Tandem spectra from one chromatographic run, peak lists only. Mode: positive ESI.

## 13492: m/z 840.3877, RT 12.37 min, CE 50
mz,Relative
110.072,100
325.842,35
418.175,36
464.374,34

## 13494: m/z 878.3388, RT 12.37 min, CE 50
mz,Relative
110.071,100
129.103,47
171.985,43
181.939,44
195.167,38
229.009,37
315.139,40

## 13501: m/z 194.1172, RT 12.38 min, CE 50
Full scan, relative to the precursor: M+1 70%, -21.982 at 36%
mz,Relative
58.065,27
66.899,8
107.049,22
135.044,100
194.118,52

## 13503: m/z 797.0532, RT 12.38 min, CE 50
mz,Relative
797.068,100
957.452,69
1238.179,69

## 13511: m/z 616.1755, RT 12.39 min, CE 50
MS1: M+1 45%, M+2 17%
mz,Relative
130.841,13
197.008,15
468.105,14
483.126,17
497.146,37
498.148,63
557.166,73
616.177,100

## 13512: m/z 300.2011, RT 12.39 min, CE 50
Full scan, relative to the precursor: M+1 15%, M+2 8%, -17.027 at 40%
mz,Relative
74.130,84
74.267,82
100.613,100
109.787,87

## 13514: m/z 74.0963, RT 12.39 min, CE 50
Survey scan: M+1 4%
mz,Relative
46.065,11
74.096,100

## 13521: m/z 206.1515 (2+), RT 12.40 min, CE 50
mz,Relative
54.216,13
58.065,30
60.081,18
66.574,10
82.464,15
84.081,30
84.303,13
107.728,12
148.805,11
167.605,13
206.151,100
226.300,11
241.156,13
339.507,12

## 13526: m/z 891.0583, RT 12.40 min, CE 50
mz,Relative
891.044,98
5193.539,100

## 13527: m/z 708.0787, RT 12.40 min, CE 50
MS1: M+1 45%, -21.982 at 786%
mz,Relative
222.916,100
223.756,71
585.584,90
626.723,75

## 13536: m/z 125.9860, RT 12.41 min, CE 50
mz,Relative
44.241,60
46.213,60
46.740,57
55.124,52
78.690,54
84.960,100
87.896,58
101.451,49
108.044,85

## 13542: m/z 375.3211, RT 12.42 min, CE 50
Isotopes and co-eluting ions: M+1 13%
mz,Relative
58.407,85
74.740,78
110.327,74
112.162,77
167.826,88
220.517,100

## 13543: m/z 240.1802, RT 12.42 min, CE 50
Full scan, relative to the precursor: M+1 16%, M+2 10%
mz,Relative
58.584,96
154.323,100
228.436,89
237.066,96

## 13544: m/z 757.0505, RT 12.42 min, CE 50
mz,Relative
84.081,82
86.096,35
110.071,100
375.962,30
474.719,27
532.861,29

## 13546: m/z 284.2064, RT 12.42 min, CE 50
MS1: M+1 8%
mz,Relative
64.945,75
89.060,100
219.753,79
221.044,81

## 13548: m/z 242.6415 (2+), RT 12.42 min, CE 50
mz,Relative
58.065,70
67.054,20
74.023,16
84.081,100
88.039,77
134.045,26
153.612,29
185.129,26
195.149,16
240.170,57
242.642,37
306.218,38
351.239,22
369.249,23

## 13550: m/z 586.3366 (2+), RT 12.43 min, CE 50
mz,Relative
122.153,36
129.102,95
130.086,37
157.097,47
166.322,35
167.035,33
185.164,90
187.105,42
213.159,50
436.747,100
823.604,43
959.523,41

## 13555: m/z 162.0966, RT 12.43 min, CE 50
mz,Relative
67.429,15
81.840,15
115.088,100
117.106,16
160.099,17

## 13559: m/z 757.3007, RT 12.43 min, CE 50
mz,Relative
83.060,39
84.081,85
86.096,63
110.071,100
646.348,41

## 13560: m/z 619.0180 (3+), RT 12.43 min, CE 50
mz,Relative
721.822,100
748.256,88

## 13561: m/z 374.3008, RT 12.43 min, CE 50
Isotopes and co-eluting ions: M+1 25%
mz,Relative
65.281,77
75.788,100
102.117,83
126.731,100
133.634,86
157.318,87
369.303,92

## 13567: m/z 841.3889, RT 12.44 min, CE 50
mz,Relative
869.506,76
1297.665,91
2444.211,90
4334.295,100

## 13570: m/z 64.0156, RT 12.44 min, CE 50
mz,Relative
40.293,90
40.851,100
40.925,98
41.506,87
43.158,87
43.956,95
44.975,95
46.541,96
46.757,86
51.306,88
52.042,85
53.565,86
54.824,85
55.802,88

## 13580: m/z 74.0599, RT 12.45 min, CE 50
mz,Relative
46.065,100
74.060,6

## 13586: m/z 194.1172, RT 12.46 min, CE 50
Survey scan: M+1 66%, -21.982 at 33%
mz,Relative
58.065,29
107.049,24
110.059,7
135.044,100
194.117,50

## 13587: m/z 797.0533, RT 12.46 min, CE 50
mz,Relative
637.148,100

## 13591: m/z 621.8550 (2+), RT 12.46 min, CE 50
mz,Relative
587.294,88
720.694,97
1174.177,100

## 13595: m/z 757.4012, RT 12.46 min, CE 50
mz,Relative
546.747,100

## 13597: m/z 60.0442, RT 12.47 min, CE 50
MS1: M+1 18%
mz,Relative
42.034,2
43.018,37
60.044,100

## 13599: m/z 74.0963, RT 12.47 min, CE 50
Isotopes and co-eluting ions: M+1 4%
mz,Relative
46.065,11
74.096,100

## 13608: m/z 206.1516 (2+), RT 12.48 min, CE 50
mz,Relative
50.382,14
55.938,13
58.065,31
59.810,15
84.081,41
170.263,13
206.152,100
241.153,19
377.392,13

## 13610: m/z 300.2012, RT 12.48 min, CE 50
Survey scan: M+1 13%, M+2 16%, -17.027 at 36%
mz,Relative
60.858,90
66.640,100
75.115,89
94.330,92
130.822,82
140.709,92
271.363,89

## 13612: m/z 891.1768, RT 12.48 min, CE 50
mz,Relative
459.338,86
772.930,100

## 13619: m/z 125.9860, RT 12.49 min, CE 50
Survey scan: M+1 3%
mz,Relative
42.582,64
51.743,58
52.565,61
62.355,61
84.960,100
91.272,53

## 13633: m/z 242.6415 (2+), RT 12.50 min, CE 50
mz,Relative
58.065,61
67.054,21
84.081,100
88.039,75
134.045,23
153.613,25
185.129,38
197.645,12
234.129,12
240.170,57
242.642,35
306.217,38
351.240,18
369.249,23

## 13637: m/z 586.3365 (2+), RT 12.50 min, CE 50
mz,Relative
172.151,60
178.571,60
185.164,100
329.989,54
391.089,62
436.746,72

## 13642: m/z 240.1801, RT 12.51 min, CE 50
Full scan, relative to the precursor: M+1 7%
mz,Relative
64.359,88
170.847,96
208.732,100

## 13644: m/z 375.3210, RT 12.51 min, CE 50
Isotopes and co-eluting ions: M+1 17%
mz,Relative
52.900,84
53.825,100
56.602,86
76.947,92

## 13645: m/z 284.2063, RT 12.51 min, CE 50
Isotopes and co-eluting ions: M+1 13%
mz,Relative
99.541,77
228.423,100

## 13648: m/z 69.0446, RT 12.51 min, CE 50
mz,Relative
40.224,12
44.586,11
50.956,11
51.527,13
69.045,100

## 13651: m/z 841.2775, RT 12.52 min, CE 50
mz,Relative
790.029,73
818.039,100

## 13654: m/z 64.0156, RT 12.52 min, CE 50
mz,Relative
41.785,100
59.567,91

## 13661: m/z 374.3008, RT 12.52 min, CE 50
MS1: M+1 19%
mz,Relative
51.569,100
58.907,84
75.765,94
89.604,88
131.455,83

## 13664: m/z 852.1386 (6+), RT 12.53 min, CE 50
mz,Relative
481.542,81
618.826,76
1006.033,81
3430.140,93
4429.852,100

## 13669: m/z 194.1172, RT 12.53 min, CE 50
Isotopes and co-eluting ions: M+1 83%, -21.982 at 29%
mz,Relative
58.065,23
97.903,9
107.049,28
135.044,100
194.118,62

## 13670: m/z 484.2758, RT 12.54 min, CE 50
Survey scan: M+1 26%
mz,Relative
58.065,65
72.081,22
84.081,69
351.242,21
484.276,100

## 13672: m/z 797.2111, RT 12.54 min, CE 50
mz,Relative
852.428,90
1784.140,100

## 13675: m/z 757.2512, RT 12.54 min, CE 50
mz,Relative
427.752,89
551.588,100

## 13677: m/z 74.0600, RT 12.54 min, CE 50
mz,Relative
46.065,100

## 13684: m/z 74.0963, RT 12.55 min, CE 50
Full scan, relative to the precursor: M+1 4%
mz,Relative
46.065,10
74.096,100

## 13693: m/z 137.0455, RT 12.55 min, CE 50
mz,Relative
40.538,8
137.046,100

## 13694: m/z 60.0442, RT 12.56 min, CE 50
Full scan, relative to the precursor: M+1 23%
mz,Relative
42.034,1
43.018,38
51.777,1
52.723,1
60.044,100

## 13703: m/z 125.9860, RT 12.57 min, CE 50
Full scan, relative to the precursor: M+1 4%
mz,Relative
69.520,59
81.437,63
82.403,81
84.959,100
108.044,98
110.250,54
119.251,76

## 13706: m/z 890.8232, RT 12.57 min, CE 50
mz,Relative
767.451,100

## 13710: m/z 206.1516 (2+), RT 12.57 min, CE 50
mz,Relative
58.065,40
72.131,24
76.569,25
84.081,47
90.981,29
206.152,100
241.152,24
255.377,28
264.344,27
267.217,24
317.687,24

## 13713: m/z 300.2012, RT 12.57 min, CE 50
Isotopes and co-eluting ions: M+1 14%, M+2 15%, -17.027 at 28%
mz,Relative
70.228,94
89.060,86
122.040,79
246.584,100

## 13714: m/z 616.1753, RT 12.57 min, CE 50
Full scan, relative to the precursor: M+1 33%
mz,Relative
468.265,16
483.125,25
497.142,51
498.150,68
557.161,85
616.171,100

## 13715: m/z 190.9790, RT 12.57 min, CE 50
mz,Relative
87.618,100
106.162,77
115.630,80
116.414,87
117.717,98
161.506,85
167.139,87

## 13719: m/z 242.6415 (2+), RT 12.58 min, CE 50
mz,Relative
58.065,54
67.055,29
79.550,27
83.410,29
84.081,100
88.039,75
105.281,35
208.625,27
222.260,28
240.170,61
306.217,35

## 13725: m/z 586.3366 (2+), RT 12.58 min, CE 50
mz,Relative
359.690,96
360.367,91
394.397,95
541.126,85
1102.845,100

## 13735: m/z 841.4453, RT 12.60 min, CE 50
mz,Relative
419.516,86
737.400,100
831.438,99

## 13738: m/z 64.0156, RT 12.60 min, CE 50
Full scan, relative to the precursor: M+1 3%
mz,Relative
42.285,95
43.473,95
43.894,85
46.293,100
46.745,82
49.455,86
50.356,88
51.374,90
54.454,83
54.836,92
57.025,72
58.960,79
62.328,89

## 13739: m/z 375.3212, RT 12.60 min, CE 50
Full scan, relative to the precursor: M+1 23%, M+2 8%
mz,Relative
69.889,78
80.358,83
91.809,85
99.710,80
144.546,98
223.526,100

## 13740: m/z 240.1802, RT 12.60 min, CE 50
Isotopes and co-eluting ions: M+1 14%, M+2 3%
mz,Relative
130.878,78
196.205,100
217.726,90

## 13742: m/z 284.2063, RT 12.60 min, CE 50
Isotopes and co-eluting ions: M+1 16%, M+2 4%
mz,Relative
53.592,93
97.824,82
184.932,100
280.996,90

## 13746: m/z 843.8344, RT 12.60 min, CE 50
mz,Relative
707.369,100

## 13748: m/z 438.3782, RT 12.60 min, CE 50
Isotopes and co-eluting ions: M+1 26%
mz,Relative
58.216,74
62.324,89
62.850,100
65.971,80
66.214,77
77.494,84
102.440,82
188.775,93

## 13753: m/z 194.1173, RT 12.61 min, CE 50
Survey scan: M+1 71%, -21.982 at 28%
mz,Relative
58.065,25
107.050,19
135.044,100
194.117,37

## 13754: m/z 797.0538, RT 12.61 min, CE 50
mz,Relative
429.005,53
439.390,47
467.747,54
797.058,100

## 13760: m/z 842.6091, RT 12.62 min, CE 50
mz,Relative
110.072,100
429.485,27
446.980,28

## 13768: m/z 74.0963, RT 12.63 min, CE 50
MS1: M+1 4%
mz,Relative
46.065,11
74.096,100

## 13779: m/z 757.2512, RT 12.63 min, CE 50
mz,Relative
757.308,100
1186.770,82
1900.298,73
2527.271,71
2896.875,64
3340.328,65
5255.632,74

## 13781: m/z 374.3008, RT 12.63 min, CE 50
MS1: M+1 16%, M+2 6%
mz,Relative
51.143,76
65.250,74
67.510,76
69.862,89
86.743,73
122.374,76
157.489,100

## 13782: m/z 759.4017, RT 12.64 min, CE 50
mz,Relative
84.081,69
86.096,69
103.048,52
110.071,100
348.161,53
613.254,58
616.178,55
644.650,61

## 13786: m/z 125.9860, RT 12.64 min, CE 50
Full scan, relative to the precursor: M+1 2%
mz,Relative
84.960,100
92.966,60
98.085,62
108.044,83

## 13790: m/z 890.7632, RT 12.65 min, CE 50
mz,Relative
654.359,100
820.488,98

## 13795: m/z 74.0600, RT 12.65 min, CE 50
mz,Relative
46.065,100
74.060,5

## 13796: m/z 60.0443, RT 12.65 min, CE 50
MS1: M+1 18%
mz,Relative
42.034,2
43.018,37
43.939,1
50.617,1
60.044,100

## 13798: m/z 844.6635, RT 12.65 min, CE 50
mz,Relative
110.071,100
129.103,27
170.960,25
181.105,25
247.058,25
287.222,26
301.795,25
792.512,30

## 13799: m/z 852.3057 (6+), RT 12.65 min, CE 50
mz,Relative
363.729,73
631.897,77
743.864,100
2000.374,97

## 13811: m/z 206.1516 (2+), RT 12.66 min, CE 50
mz,Relative
69.443,29
93.814,29
99.162,33
133.765,26
206.152,100
279.572,30
307.217,31

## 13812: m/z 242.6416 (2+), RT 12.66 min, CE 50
mz,Relative
58.065,55
62.997,46
76.620,46
84.081,100
88.039,64
121.345,53
126.345,50
167.527,48
210.528,50
340.976,47
366.594,52

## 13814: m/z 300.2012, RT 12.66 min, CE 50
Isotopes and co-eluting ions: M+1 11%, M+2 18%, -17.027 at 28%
mz,Relative
79.260,100
89.060,92
100.435,91
115.548,86
144.413,82
146.275,86
159.047,80
160.624,85

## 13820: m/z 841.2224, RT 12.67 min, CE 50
mz,Relative
467.188,100

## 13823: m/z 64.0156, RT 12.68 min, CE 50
mz,Relative
40.953,89
44.564,100

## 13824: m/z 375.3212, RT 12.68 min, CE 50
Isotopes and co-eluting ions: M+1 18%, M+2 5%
mz,Relative
99.802,75
296.474,100
331.666,76
354.294,72

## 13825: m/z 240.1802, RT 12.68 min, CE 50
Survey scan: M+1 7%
mz,Relative
54.699,82
57.264,75
62.664,100
64.878,83
71.840,76
86.014,92

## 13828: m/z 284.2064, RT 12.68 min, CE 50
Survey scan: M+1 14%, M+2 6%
mz,Relative
51.025,92
68.151,100
69.578,73
109.932,83

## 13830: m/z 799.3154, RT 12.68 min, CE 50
mz,Relative
84.081,59
86.096,41
110.071,100
120.081,32
129.102,30

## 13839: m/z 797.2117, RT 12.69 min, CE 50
mz,Relative
449.490,100

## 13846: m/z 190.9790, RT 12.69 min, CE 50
mz,Relative
44.050,66
88.039,100
89.020,74
105.963,82

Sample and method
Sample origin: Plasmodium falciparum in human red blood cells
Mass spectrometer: Thermo Orbitrap Exploris 240
Sample: strain: PfD7-GFP; treatment: vehicle (DMSO); material: red blood cells; health: infected; time: 12 h; chromatography: HILIC; Atlantis Premier BEH Z-HILIC (100 x 2.1mm, 1.7um)
Data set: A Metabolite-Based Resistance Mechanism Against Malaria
